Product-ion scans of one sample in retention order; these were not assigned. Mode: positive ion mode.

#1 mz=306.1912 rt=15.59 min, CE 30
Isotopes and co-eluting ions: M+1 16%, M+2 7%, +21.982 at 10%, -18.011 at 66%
strong (>30%): 113.0587 57.9278 271.6983 150.9574

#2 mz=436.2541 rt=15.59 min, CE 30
strong (>30%): 149.0229
medium (5-30%): 167.0348 71.0857 62.0241 82.8780 52.0553

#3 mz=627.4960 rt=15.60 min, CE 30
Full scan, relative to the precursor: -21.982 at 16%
strong (>30%): 627.4941
medium (5-30%): 83.0851 89.0598 130.9637 76.8986

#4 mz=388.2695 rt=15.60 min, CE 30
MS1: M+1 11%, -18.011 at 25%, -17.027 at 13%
strong (>30%): 88.1121 65.0475 113.0603 348.2900 97.9293

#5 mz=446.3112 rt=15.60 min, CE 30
strong (>30%): 88.1119 50.9010
medium (5-30%): 157.7349 166.6902 98.6838 64.9962

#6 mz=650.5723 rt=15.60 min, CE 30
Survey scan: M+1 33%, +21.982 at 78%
strong (>30%): 357.8748 107.3221 216.1491 207.8534

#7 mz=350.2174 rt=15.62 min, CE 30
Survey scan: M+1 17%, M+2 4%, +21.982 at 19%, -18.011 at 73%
strong (>30%): 142.0908 299.1254 164.0989 229.8582

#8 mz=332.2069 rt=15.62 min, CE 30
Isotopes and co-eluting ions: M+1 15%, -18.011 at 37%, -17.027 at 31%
strong (>30%): 88.1122 197.1124 57.5424 190.4131 215.4877

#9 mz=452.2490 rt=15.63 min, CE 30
strong (>30%): 89.0599 239.1500 175.2389 137.0968

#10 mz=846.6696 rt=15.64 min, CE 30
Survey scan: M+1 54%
strong (>30%): 184.0732
medium (5-30%): 788.6179 591.5661 178.8991 362.0858
weak (<5%): 725.5925

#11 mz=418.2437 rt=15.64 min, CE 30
strong (>30%): 88.1117 59.0600 185.2057 102.1273 74.0968 343.2577 56.8955 51.0485

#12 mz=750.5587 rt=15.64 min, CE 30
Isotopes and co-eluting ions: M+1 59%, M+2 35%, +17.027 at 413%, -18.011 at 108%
strong (>30%): 88.1119
medium (5-30%): 590.5815 164.0088 707.5060 591.5789 120.9658 251.2557 588.5555
weak (<5%): 244.9265 250.2530

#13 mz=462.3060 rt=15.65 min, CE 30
strong (>30%): 102.1280 88.1119 50.5055 89.8901 450.6110 158.3094

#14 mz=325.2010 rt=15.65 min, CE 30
strong (>30%): 59.7204 89.7850 58.8502

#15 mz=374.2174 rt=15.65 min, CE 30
strong (>30%): 88.1120 168.9412 278.3018 92.9772 321.1688 82.0148

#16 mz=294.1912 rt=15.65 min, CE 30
strong (>30%): 125.6059 81.2045 215.8368 224.6243 67.6032

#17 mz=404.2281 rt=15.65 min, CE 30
strong (>30%): 88.1118 382.4522 324.5038 304.6167 112.7384
medium (5-30%): 105.7339

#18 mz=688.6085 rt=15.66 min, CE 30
strong (>30%): 133.0862 89.0595 97.1009
medium (5-30%): 319.7788

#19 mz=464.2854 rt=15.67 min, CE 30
strong (>30%): 74.0963 88.1115 249.1426 63.0645

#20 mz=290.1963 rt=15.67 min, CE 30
strong (>30%): 169.0865 255.1241
medium (5-30%): 216.1656 185.1178

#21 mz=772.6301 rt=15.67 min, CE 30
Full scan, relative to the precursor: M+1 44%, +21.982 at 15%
strong (>30%): 184.0732
medium (5-30%): 631.5674 236.2377 184.0523
weak (<5%): 95.0860 676.5988 707.6771 83.0860

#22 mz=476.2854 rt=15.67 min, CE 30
strong (>30%): 59.0604 88.1117 466.0438 325.2413

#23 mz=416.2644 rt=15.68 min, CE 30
strong (>30%): 88.1121
medium (5-30%): 384.0853 106.3710

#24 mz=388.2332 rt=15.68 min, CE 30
strong (>30%): 88.1119
medium (5-30%): 224.0236 82.6116 52.6368 159.3926 71.8479

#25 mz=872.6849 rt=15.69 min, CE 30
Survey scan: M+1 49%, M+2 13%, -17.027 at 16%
strong (>30%): 184.0730
medium (5-30%): 385.9471 723.4640 198.7982 324.9891 96.9648 241.9713 147.9962

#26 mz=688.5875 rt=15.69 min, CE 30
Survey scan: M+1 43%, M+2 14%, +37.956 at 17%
strong (>30%): 133.0857 89.0600 97.1007 314.7394 275.7316 656.1433 125.1322 137.0292

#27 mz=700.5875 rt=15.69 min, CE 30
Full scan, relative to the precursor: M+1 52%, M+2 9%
strong (>30%): 381.3008 119.0867 569.3664 299.2789

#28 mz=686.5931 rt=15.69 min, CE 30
strong (>30%): 113.0599 250.2535 109.1018 100.0199 159.0294 95.0856 263.9183
medium (5-30%): 670.8095 78.9312

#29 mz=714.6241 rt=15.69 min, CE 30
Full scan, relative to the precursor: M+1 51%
strong (>30%): 83.8092 125.5539 165.1042 121.4155 157.2816 175.9012

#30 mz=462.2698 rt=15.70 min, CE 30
strong (>30%): 88.1118 123.0809 443.9931 75.0407 102.1275 164.1978 59.0601 150.9650

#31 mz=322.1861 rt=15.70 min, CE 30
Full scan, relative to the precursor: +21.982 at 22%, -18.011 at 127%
strong (>30%): 207.9910 148.7359 57.0656 100.1690

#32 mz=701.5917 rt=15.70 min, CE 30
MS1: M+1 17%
strong (>30%): 89.0596 133.0866 73.9504

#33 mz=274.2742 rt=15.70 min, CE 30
strong (>30%): 274.2740
medium (5-30%): 239.1261 257.1388 221.1178 177.9522 99.0439

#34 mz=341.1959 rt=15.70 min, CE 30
strong (>30%): 107.1139 75.9818 65.9340 78.0913

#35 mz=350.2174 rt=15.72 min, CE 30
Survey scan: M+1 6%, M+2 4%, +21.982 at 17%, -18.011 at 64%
strong (>30%): 314.9644 133.3608 124.6370 80.9273

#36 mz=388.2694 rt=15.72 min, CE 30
strong (>30%): 88.1119
medium (5-30%): 53.6663 290.0627 101.2792 69.1670 100.3678 129.2264 99.0437 65.8222

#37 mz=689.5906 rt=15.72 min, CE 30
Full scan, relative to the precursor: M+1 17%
strong (>30%): 299.2571 72.6787 89.7550 213.7000 283.6020 271.6072 152.2868

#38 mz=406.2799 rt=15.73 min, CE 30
strong (>30%): 273.8317 315.2077 200.8368 250.2705

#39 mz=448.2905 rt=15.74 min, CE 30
strong (>30%): 88.1121
medium (5-30%): 115.0762 293.8317 137.1317 102.1280

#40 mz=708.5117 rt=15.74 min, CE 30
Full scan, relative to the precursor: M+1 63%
strong (>30%): 495.2655 607.3889 551.3295
medium (5-30%): 663.4598 439.2010 539.2527

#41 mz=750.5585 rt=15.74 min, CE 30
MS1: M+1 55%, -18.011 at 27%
strong (>30%): 88.1119
weak (<5%): 707.5078 374.7937 120.9655 566.1771 288.3326 83.0071 99.8700

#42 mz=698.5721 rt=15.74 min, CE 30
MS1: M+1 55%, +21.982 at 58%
strong (>30%): 309.5498 113.0597 84.5478

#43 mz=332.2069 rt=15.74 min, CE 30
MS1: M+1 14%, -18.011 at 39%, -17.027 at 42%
strong (>30%): 237.8595 136.3575 57.2339 73.5212 198.5032 84.5881 103.6382 315.3737 169.0849

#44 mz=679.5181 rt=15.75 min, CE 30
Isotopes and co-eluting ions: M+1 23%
strong (>30%): 495.2675 551.3306 607.3896 425.0361

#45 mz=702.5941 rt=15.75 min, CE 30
strong (>30%): 89.0596 133.0862 684.1727 431.1813
medium (5-30%): 249.8854 244.0730 91.0579

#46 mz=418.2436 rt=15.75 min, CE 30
strong (>30%): 88.1120 161.0629 74.0968 89.9407

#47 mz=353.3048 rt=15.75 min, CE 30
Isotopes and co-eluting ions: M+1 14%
strong (>30%): 69.0696 353.3075 88.1109 292.7596 328.9529

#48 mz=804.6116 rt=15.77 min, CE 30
strong (>30%): 184.0731
medium (5-30%): 185.0768 186.0780
weak (<5%): 86.0963

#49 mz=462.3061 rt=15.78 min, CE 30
strong (>30%): 88.1120 364.0921 135.3939

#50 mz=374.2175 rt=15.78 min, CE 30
strong (>30%): 88.1118 364.7247 104.0386 132.0127

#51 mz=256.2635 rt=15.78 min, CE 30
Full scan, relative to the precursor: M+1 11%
strong (>30%): 256.2621
medium (5-30%): 101.8668 114.8967

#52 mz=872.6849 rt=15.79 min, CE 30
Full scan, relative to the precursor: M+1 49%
strong (>30%): 184.0733
medium (5-30%): 814.6338
weak (<5%): 249.9775 732.7925 454.2983 103.0419

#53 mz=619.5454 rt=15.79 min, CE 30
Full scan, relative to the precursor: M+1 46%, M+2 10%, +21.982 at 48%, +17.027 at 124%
strong (>30%): 619.5477 95.0856 81.0698 149.1330
medium (5-30%): 123.1167 109.1014 135.1167 121.1008 107.0852 99.0435

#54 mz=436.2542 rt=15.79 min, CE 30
strong (>30%): 149.0232
medium (5-30%): 215.3584 287.1306 57.2929 326.4403 66.2741 219.8892 76.4203 71.1505 214.4252

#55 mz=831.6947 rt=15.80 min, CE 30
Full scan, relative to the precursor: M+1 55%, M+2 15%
strong (>30%): 102.1273 589.5563
medium (5-30%): 184.0733 369.8820 522.9932 89.9715 459.7542 187.9812

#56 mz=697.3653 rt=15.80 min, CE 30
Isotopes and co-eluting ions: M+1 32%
strong (>30%): 142.3125 75.7836 122.3181

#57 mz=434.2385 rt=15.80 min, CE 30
strong (>30%): 217.2309 330.7395 76.1116 143.1292

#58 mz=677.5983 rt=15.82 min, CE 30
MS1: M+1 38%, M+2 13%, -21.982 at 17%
strong (>30%): 173.8007 162.2947 382.3475

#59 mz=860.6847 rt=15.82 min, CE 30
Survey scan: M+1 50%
strong (>30%): 184.0732
medium (5-30%): 802.6332 551.7632 200.9189 157.0414

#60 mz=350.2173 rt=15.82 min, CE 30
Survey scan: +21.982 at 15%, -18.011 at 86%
strong (>30%): 75.5613 261.2166 141.3995 73.9800 56.3190

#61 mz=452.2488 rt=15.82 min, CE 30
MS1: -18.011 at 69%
strong (>30%): 133.0861 89.0596 239.1491 209.8282 56.9530

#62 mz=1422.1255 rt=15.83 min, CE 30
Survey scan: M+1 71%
strong (>30%): 590.5639 589.5591 551.5408 552.5360
medium (5-30%): 184.0714 204.9409

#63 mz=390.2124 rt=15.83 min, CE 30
strong (>30%): 149.0231
medium (5-30%): 167.0342 338.2621 71.0855 99.0745

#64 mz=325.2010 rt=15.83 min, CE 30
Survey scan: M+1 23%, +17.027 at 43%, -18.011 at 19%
strong (>30%): 123.0794 92.7523 134.4127 58.8167 70.5762 50.8621

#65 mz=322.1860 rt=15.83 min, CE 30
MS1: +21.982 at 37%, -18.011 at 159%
strong (>30%): 109.2526 317.1931 66.4532 75.0651 129.5694

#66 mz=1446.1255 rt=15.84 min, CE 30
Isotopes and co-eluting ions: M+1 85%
strong (>30%): 589.5551 339.2895
medium (5-30%): 378.2759 590.5588 551.5323
weak (<5%): 1197.5614 207.0447 338.1905

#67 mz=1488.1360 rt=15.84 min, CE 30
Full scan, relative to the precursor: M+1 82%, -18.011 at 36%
strong (>30%): 605.5508 606.5559 339.2896 184.0734
medium (5-30%): 404.2928 631.5758 340.2941 358.0643 883.3892 549.5879

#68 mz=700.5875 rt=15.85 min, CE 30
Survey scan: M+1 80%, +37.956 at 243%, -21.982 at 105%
strong (>30%): 173.0816 113.0598 406.7727
medium (5-30%): 237.9688

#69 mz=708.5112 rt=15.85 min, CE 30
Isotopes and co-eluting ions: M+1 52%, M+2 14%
strong (>30%): 495.2645 551.3280 607.3943 663.4552
medium (5-30%): 552.3197 398.4338 243.0270 584.3694 332.1949

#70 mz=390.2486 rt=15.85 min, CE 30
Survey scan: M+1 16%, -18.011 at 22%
strong (>30%): 149.0232
medium (5-30%): 167.0339 57.0699 385.2087

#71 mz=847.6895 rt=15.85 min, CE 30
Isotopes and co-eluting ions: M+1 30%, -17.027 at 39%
strong (>30%): 102.1275 184.0739 605.5484
medium (5-30%): 200.8311 165.9221 146.9851 737.4395

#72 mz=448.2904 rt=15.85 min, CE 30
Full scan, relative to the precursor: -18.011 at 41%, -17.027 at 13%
strong (>30%): 88.1121 394.0734 250.2237 400.7005

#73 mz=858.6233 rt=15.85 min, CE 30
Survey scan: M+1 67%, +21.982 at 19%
strong (>30%): 184.0733 95.0855 109.1011 631.5670 858.6187 400.9788 156.0665

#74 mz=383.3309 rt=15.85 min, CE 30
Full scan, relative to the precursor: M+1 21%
strong (>30%): 383.3319
medium (5-30%): 96.1210 90.1027 50.1533

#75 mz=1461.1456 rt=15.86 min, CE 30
strong (>30%): 605.5500 339.2890
medium (5-30%): 606.5538 378.2776
weak (<5%): 575.5417 325.2733 265.2543 293.2839 340.2922

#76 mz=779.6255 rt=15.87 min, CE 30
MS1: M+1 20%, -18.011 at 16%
strong (>30%): 184.0731 185.0766
medium (5-30%): 186.0777
weak (<5%): 86.0963 363.2938 118.1232 779.6211 736.5256 124.0332

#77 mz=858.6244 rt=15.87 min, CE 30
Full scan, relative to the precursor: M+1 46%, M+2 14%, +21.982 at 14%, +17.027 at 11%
strong (>30%): 184.0728
medium (5-30%): 632.5640 312.2053 426.8202 90.0031 179.0501 177.1199

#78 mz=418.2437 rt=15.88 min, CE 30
strong (>30%): 146.9201 52.1740 88.1123 100.5771 65.3217 73.7658 61.1127 71.3382 133.4411 90.8008

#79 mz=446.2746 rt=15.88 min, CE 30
strong (>30%): 88.1119 147.1756 165.2177 436.3513 64.2533

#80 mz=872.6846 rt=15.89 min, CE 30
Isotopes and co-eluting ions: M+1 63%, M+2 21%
strong (>30%): 184.0731
medium (5-30%): 814.6274

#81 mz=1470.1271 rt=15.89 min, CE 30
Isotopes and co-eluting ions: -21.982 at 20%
strong (>30%): 363.2895 339.2900
medium (5-30%): 392.2935 378.2771 307.2995 325.2748 294.3156
weak (<5%): 184.0730 163.1470 403.8967

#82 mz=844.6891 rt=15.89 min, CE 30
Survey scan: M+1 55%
strong (>30%): 184.0731
medium (5-30%): 786.6281 501.8809
weak (<5%): 93.0184 133.9253 254.9563

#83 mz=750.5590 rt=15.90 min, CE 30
strong (>30%): 88.1117 608.5630
medium (5-30%): 609.5644 220.8329

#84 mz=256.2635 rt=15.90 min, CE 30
strong (>30%): 256.2631
medium (5-30%): 90.1170 177.1080 187.8099 164.1193

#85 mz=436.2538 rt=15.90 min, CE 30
strong (>30%): 149.0231 71.0855
medium (5-30%): 184.2428 165.5526 77.2806

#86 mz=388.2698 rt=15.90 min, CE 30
strong (>30%): 88.1118 138.3593 63.4833 176.8686 270.9759 63.6162 141.5634 60.6977

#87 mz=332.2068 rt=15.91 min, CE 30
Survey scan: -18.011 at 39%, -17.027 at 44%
strong (>30%): 212.0352 163.6108 80.0880 62.0202 135.4335 65.3022

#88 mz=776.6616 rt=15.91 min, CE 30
strong (>30%): 184.0733
medium (5-30%): 185.0766
weak (<5%): 186.0776 86.0963

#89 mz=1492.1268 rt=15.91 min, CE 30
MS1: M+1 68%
strong (>30%): 605.5501 184.0731
medium (5-30%): 185.0768 606.5541
weak (<5%): 189.0058 245.8046 700.3968 179.9494 341.3044

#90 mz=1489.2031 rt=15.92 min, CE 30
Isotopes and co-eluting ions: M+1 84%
strong (>30%): 184.0732
weak (<5%): 773.6495 184.0427

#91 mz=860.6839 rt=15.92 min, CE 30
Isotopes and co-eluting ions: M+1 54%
strong (>30%): 184.0730
medium (5-30%): 373.8839 732.7963 454.9053 323.1864 402.0037 534.7719

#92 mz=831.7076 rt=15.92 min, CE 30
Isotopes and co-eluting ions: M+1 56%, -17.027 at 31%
strong (>30%): 184.0732
weak (<5%): 102.1270 296.0715 436.4880

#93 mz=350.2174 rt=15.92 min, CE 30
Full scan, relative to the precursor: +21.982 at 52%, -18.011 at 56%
strong (>30%): 250.7586 124.0798 119.9195 194.0123

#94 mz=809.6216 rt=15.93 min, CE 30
strong (>30%): 750.5490 184.0733
medium (5-30%): 146.9828 604.5776 809.6294 86.0963 668.5688 462.8788 182.8557

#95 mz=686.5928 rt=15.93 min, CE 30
strong (>30%): 383.2264 170.4378 336.8064 194.4985 357.1311 86.8222

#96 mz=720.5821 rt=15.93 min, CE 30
strong (>30%): 579.5454
medium (5-30%): 211.1156 95.0846

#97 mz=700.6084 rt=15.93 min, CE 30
strong (>30%): 202.1639 559.7500 122.7279 549.7248 362.6302

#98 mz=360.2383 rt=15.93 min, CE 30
strong (>30%): 328.3480 56.5771

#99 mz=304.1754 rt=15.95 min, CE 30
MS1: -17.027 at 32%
strong (>30%): 55.4181 89.2552 156.8986 70.5689

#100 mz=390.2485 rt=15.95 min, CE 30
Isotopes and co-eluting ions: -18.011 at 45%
strong (>30%): 149.0230
medium (5-30%): 57.0698 71.0856 88.1119

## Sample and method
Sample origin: Caenorhabditis elegans
Instrument: Thermo Orbitrap ID-X Tribrid
Study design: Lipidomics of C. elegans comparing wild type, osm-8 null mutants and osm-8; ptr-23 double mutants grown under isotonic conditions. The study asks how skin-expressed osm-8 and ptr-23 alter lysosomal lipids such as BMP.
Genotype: wild type
Material: whole worms (day 1 adults)
Method: positive mode lipidomics, C18
Time: day 1 adult
Medium: NGM plates with OP50, 51 mM NaCl
Title: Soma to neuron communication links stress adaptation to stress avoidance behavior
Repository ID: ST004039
